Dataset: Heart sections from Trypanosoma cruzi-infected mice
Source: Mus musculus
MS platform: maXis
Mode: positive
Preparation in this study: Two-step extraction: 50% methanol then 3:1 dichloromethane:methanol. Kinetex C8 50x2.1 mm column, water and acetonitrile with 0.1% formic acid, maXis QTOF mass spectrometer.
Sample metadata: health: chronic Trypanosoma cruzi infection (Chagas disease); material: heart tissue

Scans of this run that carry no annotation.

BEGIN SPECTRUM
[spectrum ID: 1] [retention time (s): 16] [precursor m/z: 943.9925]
idx  mz  abundance
1  90.9835  120
2  122.9271  299
3  165.9918  163
4  169.9877  363
5  178.9512  110
6  185.9616  521
7  187.9596  184
8  191.0437  123
9  193.0018  139
10  201.9396  697
11  202.9368  120
12  207.0185  184
13  214.0107  200
14  235.0588  107
15  321.9376  131
16  379.9079  128
17  402.9549  110
18  409.9265  158
19  416.9099  120
20  485.0174  110
21  668.8135  131
22  943.9871  999
END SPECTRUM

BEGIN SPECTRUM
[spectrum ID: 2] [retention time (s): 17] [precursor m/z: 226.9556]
idx  mz  abundance
1  96.0865  313
2  112.0500  129
3  114.0603  103
4  137.0800  150
5  138.9678  120
6  142.0920  999
7  148.9633  107
8  156.9798  116
9  174.9942  141
10  176.9137  129
11  181.9994  210
12  184.0186  377
13  184.8211  137
14  184.9729  116
15  185.9876  150
16  186.0657  73
17  192.0208  94
18  199.9983  133
19  202.9858  197
END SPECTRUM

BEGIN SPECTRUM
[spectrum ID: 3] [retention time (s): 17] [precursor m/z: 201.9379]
idx  mz  abundance
1  84.0845  95
2  85.0331  999
3  99.0133  44
4  114.0703  48
5  145.0516  51
6  199.0127  41
7  201.9361  102
END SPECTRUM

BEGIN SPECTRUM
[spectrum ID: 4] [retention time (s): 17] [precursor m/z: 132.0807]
idx  mz  abundance
1  87.0594  140
2  87.0834  52
3  90.0591  999
4  114.0699  61
5  132.0809  607
END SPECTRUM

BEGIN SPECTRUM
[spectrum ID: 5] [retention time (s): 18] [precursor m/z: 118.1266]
idx  mz  abundance
1  75.9656  33
2  86.9959  65
3  88.0777  33
4  98.1011  22
5  100.0911  38
6  100.1161  370
7  102.0986  42
8  116.1102  24
9  118.1259  999
END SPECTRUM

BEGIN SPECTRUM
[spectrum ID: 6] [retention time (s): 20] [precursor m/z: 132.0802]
idx  mz  abundance
1  86.0995  44
2  87.0586  140
3  87.0831  63
4  90.0586  999
5  114.0691  56
6  132.0802  762
END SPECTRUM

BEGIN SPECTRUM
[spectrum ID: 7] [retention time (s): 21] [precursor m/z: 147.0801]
idx  mz  abundance
1  84.0481  999
2  84.0845  118
3  130.0527  182
END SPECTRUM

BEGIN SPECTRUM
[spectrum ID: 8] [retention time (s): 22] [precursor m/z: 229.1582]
idx  mz  abundance
1  96.0850  126
2  98.0649  60
3  114.0550  73
4  114.0971  25
5  124.0788  32
6  131.0173  24
7  132.1092  24
8  136.9328  52
9  142.0900  473
10  143.0966  62
11  152.0771  26
12  163.9904  25
13  172.9563  48
14  174.9909  54
15  181.9960  41
16  183.0021  39
17  184.0116  24
18  186.0124  54
19  201.0051  46
20  203.9419  24
21  219.9926  25
22  229.1590  999
END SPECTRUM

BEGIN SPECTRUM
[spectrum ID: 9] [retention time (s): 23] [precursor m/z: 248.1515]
idx  mz  abundance
1  76.0226  95
2  79.0573  88
3  85.0322  999
4  86.0158  95
5  103.0140  85
6  103.0420  363
7  107.0497  108
8  113.0144  193
9  121.0367  85
10  123.0593  85
11  126.0688  95
12  131.0209  133
13  144.1054  150
14  147.0639  125
15  149.0050  93
16  149.0390  113
17  155.0090  90
18  160.0346  95
19  189.0768  115
20  203.9051  88
21  216.9796  103
22  248.1520  829
END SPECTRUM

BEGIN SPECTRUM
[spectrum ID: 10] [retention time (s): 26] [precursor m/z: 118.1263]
idx  mz  abundance
1  86.9946  109
2  100.1131  295
3  101.1209  95
4  105.0048  153
5  118.1278  999
END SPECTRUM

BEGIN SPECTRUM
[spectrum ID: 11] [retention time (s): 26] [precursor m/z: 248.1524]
idx  mz  abundance
1  84.9632  98
2  85.0307  999
3  95.0522  85
4  103.0426  193
5  115.9660  60
6  117.0423  123
7  130.0838  78
8  134.0560  68
9  140.0688  75
10  140.9892  75
11  142.0940  115
12  143.1087  68
13  144.1117  98
14  145.1065  123
15  147.0030  98
16  149.0347  75
17  153.0863  78
18  158.0555  45
19  166.0920  98
20  168.9708  78
21  243.0366  83
22  248.1553  156
END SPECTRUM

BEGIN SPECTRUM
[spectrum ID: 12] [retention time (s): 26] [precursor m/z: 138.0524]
idx  mz  abundance
1  74.9561  64
2  82.0432  368
3  83.0260  46
4  92.0276  173
5  94.0440  679
6  96.0492  50
7  110.0383  999
8  112.0526  80
9  114.0257  51
10  119.0378  893
11  120.0381  47
12  128.0464  91
13  138.0521  544
END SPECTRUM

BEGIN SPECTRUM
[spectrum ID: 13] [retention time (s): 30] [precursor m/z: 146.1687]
idx  mz  abundance
1  75.0944  142
2  83.9404  83
3  84.0498  401
4  84.0843  774
5  85.0871  147
6  96.9923  108
7  105.0023  113
8  112.1158  999
9  114.9725  304
10  128.0550  162
11  129.1426  279
12  137.0726  166
END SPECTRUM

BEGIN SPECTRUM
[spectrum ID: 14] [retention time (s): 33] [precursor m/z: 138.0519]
idx  mz  abundance
1  82.0463  173
2  83.0462  47
3  94.0453  434
4  110.0373  999
5  111.0409  225
6  119.0391  195
7  121.0662  91
8  138.0501  252
END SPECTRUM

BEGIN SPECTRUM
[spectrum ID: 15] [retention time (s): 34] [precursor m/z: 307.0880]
idx  mz  abundance
1  76.0272  160
2  84.0479  999
3  85.0513  233
4  86.0986  122
5  99.0329  111
6  107.0646  119
7  108.0484  114
8  114.0030  102
9  130.0519  102
10  131.9988  207
11  143.0469  265
12  144.0930  140
13  145.0227  117
14  162.9744  140
15  177.0367  210
16  184.0080  105
17  185.0474  186
18  193.0021  119
19  213.0734  108
20  215.0520  105
21  231.0443  128
22  257.0837  119
END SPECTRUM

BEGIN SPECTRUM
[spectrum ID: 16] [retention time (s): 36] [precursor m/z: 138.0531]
idx  mz  abundance
1  77.0161  66
2  82.0460  169
3  83.0386  80
4  91.0577  72
5  92.0265  183
6  93.0749  72
7  94.0442  374
8  109.9646  68
9  110.0390  999
10  111.0418  103
11  112.0502  66
12  117.0257  70
13  119.0381  508
14  120.0223  66
15  120.0456  111
16  128.0468  62
17  136.0693  95
END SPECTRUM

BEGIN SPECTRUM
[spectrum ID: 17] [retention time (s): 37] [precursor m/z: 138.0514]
idx  mz  abundance
1  82.0422  220
2  91.0561  63
3  92.0297  71
4  94.0440  115
5  109.0704  76
6  110.0384  786
7  112.0556  97
8  119.0388  999
9  129.9830  94
10  138.0517  404
END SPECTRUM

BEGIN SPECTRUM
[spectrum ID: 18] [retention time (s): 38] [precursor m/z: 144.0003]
idx  mz  abundance
1  80.0533  114
2  81.0354  78
3  84.0844  170
4  84.9628  999
5  97.0348  109
6  123.0193  83
7  124.0776  81
END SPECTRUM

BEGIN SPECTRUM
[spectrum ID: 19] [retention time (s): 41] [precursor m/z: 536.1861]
idx  mz  abundance
1  136.0650  999
2  137.0497  450
3  268.1066  242
END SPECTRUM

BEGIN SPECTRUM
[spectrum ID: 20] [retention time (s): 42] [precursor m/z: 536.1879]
idx  mz  abundance
1  136.0650  999
2  137.0492  618
3  268.1054  202
END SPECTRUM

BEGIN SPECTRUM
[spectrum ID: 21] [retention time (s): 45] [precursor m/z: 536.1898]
idx  mz  abundance
1  110.0370  51
2  136.0650  827
3  137.0495  999
4  268.1071  126
END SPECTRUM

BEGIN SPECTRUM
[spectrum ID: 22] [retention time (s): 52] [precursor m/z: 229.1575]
idx  mz  abundance
1  74.9579  89
2  84.0188  92
3  84.9615  86
4  90.9499  199
5  96.0832  101
6  97.0353  107
7  97.9978  92
8  102.9725  63
9  105.9361  72
10  113.9669  161
11  115.9795  58
12  118.9464  60
13  119.9446  72
14  121.0229  86
15  124.0767  98
16  140.9483  66
17  142.0880  999
18  159.9674  83
19  162.9785  112
20  163.9454  135
21  178.9642  95
22  229.1583  869
END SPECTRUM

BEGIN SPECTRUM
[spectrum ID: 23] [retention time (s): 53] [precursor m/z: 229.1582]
idx  mz  abundance
1  84.0864  57
2  91.9585  93
3  97.0929  47
4  98.9787  72
5  100.9425  55
6  105.0371  40
7  114.0583  201
8  114.0980  106
9  114.9523  76
10  114.9699  59
11  124.0786  68
12  130.0812  68
13  136.9591  87
14  142.0643  83
15  142.0890  798
16  144.9974  55
17  153.9609  89
18  159.9770  57
19  186.9573  53
20  197.0139  47
21  213.0231  70
22  229.1586  999
END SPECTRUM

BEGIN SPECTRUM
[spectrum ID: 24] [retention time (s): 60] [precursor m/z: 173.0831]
idx  mz  abundance
1  79.0011  99
2  79.0575  85
3  84.9623  999
4  86.9273  61
5  88.0168  88
6  94.9576  88
7  97.9695  80
8  99.0082  72
9  102.9386  74
10  102.9742  294
11  108.9901  85
12  117.0155  80
13  118.9499  88
14  120.0930  74
15  120.9796  110
16  136.9261  118
17  141.9687  121
END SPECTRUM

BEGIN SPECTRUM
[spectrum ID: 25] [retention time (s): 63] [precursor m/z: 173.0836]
idx  mz  abundance
1  79.0578  140
2  84.9637  999
3  86.9961  110
4  100.0823  229
5  100.1274  47
6  102.9762  241
7  105.0041  97
8  109.1067  140
9  113.9576  119
10  127.0014  127
11  130.9789  68
12  132.9621  148
13  136.9369  123
14  143.9722  106
15  146.0267  119
END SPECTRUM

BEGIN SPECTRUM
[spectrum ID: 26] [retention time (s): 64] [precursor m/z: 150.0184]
idx  mz  abundance
1  84.9630  999
2  85.9664  129
3  88.9973  116
4  96.9956  214
5  99.0051  152
6  102.9739  170
7  105.9665  170
8  107.0894  227
9  112.0322  227
10  118.9436  125
11  121.0331  174
12  123.0176  183
END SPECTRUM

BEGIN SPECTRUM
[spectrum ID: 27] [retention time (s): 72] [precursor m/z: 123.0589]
idx  mz  abundance
1  78.0371  208
2  80.0526  440
3  96.0495  327
4  123.0575  999
END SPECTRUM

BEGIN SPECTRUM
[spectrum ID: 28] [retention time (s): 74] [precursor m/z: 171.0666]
idx  mz  abundance
1  84.9628  999
2  85.0349  126
3  87.9484  62
4  88.9566  207
5  90.9077  185
6  93.9794  81
7  96.0873  102
8  99.9368  75
9  102.9518  121
10  102.9727  43
11  114.0689  89
12  118.9566  51
13  134.9438  67
14  145.0680  78
END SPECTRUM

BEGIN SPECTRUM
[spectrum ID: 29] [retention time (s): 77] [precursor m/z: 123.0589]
idx  mz  abundance
1  78.0366  124
2  80.0532  546
3  81.0566  54
4  96.0463  210
5  123.0580  999
END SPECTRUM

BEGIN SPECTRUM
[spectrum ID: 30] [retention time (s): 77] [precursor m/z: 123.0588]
idx  mz  abundance
1  78.0374  74
2  80.0529  999
3  96.0478  316
4  106.0215  46
5  123.0590  843
END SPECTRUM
